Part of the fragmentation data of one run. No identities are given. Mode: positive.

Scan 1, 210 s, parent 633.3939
20-100%: 451.191
5-20%: 257.077 / 301.104 / 345.129 / 389.156 / 407.168
0-5%: 196.771 / 213.052 / 220.155 / 275.087 / 319.115 / 363.141 / 428.350 / 468.436 / 475.109 / 546.037 / 564.944 / 598.445

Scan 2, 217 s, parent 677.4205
20-100%: 301.103 / 345.130 / 495.217
5-20%: 196.772 / 257.078 / 389.155 / 433.185 / 451.189
0-5%: 178.048 / 184.208 / 251.966 / 436.509 / 477.215 / 545.311 / 634.438

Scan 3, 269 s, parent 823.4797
20-100%: 394.234 / 412.245
5-20%: 426.260 / 515.343
0-5%: 335.161 / 764.401

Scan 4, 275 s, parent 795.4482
20-100%: 366.204 / 384.213 / 394.234 / 412.245
5-20%: 487.307 / 515.343 / 736.677
0-5%: 316.953 / 431.481 / 653.699 / 656.405

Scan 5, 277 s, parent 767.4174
20-100%: 366.203 / 384.213
5-20%: 487.312
0-5%: 218.247 / 238.256 / 333.135 / 355.419 / 398.226 / 487.198 / 507.172 / 550.543 / 580.311

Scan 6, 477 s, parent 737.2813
20-100%: 499.184
5-20%: 195.104 / 196.769 / 214.108 / 242.103 / 246.294 / 252.831 / 261.087 / 279.904 / 282.980 / 383.374 / 399.460 / 514.782 / 534.609

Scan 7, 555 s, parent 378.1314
20-100%: 231.079
5-20%: 97.860 / 109.993 / 196.769 / 228.073 / 285.863 / 288.091 / 303.100 / 307.911 / 346.822
0-5%: 100.073 / 137.836 / 214.779 / 260.005

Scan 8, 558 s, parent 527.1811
20-100%: 268.077 / 379.108 / 397.120
5-20%: 196.766 / 380.129
0-5%: 165.071 / 213.104 / 301.942 / 417.742 / 438.305 / 491.155

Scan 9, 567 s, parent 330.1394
20-100%: 153.040 / 285.082
5-20%: 105.987 / 109.993 / 116.106 / 196.770 / 310.341 / 321.740
0-5%: 82.975 / 89.873 / 143.046 / 213.128

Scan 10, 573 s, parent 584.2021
20-100%: 325.098 / 454.141
5-20%: 436.132 / 437.151
0-5%: 156.804 / 163.173 / 195.118 / 196.766 / 364.296 / 378.685 / 421.888

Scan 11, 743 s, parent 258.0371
20-100%: 104.106
0-5%: 184.072

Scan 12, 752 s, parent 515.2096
20-100%: 258.109
5-20%: 196.766 / 272.128 / 361.207
0-5%: 131.002 / 154.008 / 193.943 / 230.189 / 241.985 / 285.206 / 304.990 / 372.774 / 400.382 / 500.750

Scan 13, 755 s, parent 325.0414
20-100%: 97.028
5-20%: 89.979 / 103.853 / 109.995 / 111.992 / 158.150 / 170.792 / 182.857 / 187.092 / 196.773 / 206.178 / 213.015 / 227.065 / 252.165

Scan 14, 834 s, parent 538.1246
20-100%: 231.042 / 306.057 / 334.051 / 409.083
5-20%: 143.852 / 196.770 / 229.231 / 244.151 / 274.199 / 317.024 / 390.873 / 478.438
0-5%: 338.368

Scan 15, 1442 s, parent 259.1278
20-100%: 169.096
5-20%: 74.930 / 109.107 / 109.998 / 140.096 / 153.030 / 168.096 / 184.082 / 196.778 / 223.107 / 229.119 / 242.782

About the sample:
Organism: Schizosaccharomyces pombe
MS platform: LTQ Orbitrap Classic (Thermo Scientific)
Preparation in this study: Cell extracts analysed by HILIC (ZIC-pHILIC 150x2.1 mm, 5 um) on an LTQ Orbitrap with electrospray, positive mode, m/z 100-1000.
This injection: material: cell extract
Study: MetaboLights MTBLS316 - GNPS Specific biomarkers for stochastic division patterns and starvation-induced quiescence under limited glucose levels in fission yeast
Tags: Schizosaccharomyces pombe
